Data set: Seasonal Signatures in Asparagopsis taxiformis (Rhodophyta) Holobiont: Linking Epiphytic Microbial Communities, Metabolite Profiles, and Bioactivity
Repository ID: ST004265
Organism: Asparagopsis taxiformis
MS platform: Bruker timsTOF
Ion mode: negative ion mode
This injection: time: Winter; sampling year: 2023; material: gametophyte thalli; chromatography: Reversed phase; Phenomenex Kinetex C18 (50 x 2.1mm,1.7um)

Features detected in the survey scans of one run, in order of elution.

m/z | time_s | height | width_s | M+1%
158.9388 | 704 | 1.8e3 | 13 | -
384.8353 | 705 | 1.4e3 | 6 | -
276.8757 | 707 | 2.4e3 | 14 | -
755.5684 | 707 | 1.6e3 | 18 | -
156.9550 | 707 | 1.5e3 | 10 | -
134.9734 | 712 | 2.9e3 | 63 | -
248.8958 | 712 | 1.7e3 | 13 | -
119.9472 | 712 | 1.7e3 | 12 | -
288.8886 | 713 | 1.6e3 | 11 | -
682.6297 | 713 | 1.3e3 | 10 | -
180.9267 | 714 | 2.2e3 | 24 | -
354.8602 | 714 | 2.0e3 | 17 | -
368.8368 | 714 | 1.4e3 | 5 | -
120.9490 | 716 | 2.6e3 | 19 | -
116.9728 | 716 | 2.0e3 | 35 | -
188.9058 | 717 | 1.7e3 | 24 | -
498.8203 | 717 | 1.5e3 | 10 | -
450.8307 | 717 | 1.2e3 | 15 | -
458.8286 | 720 | 2.8e3 | 58 | -
556.8002 | 720 | 1.6e3 | 46 | -
162.8945 | 724 | 1.3e3 | 5 | -
562.8014 | 725 | 2.8e3 | 38 | -
609.7914 | 725 | 1.4e3 | 17 | -
758.7538 | 725 | 1.4e3 | 23 | -
930.6904 | 726 | 3.0e3 | 24 | -
540.8226 | 726 | 2.7e3 | 42 | -
160.9498 | 726 | 2.3e3 | 43 | -
373.8862 | 726 | 2.1e3 | 41 | -
646.7881 | 726 | 2.1e3 | 28 | -
534.8197 | 726 | 1.9e3 | 32 | -
652.7907 | 726 | 1.8e3 | 29 | -
852.7178 | 726 | 1.6e3 | 15 | -
145.9711 | 726 | 1.5e3 | 21 | -
668.7710 | 726 | 1.5e3 | 31 | -
864.7191 | 726 | 1.3e3 | 12 | -
580.8138 | 728 | 2.2e3 | 37 | -
734.7369 | 728 | 1.9e3 | 27 | -
361.8838 | 728 | 1.8e3 | 17 | -
414.8664 | 728 | 1.7e3 | 12 | -
331.8952 | 728 | 1.7e3 | 26 | -
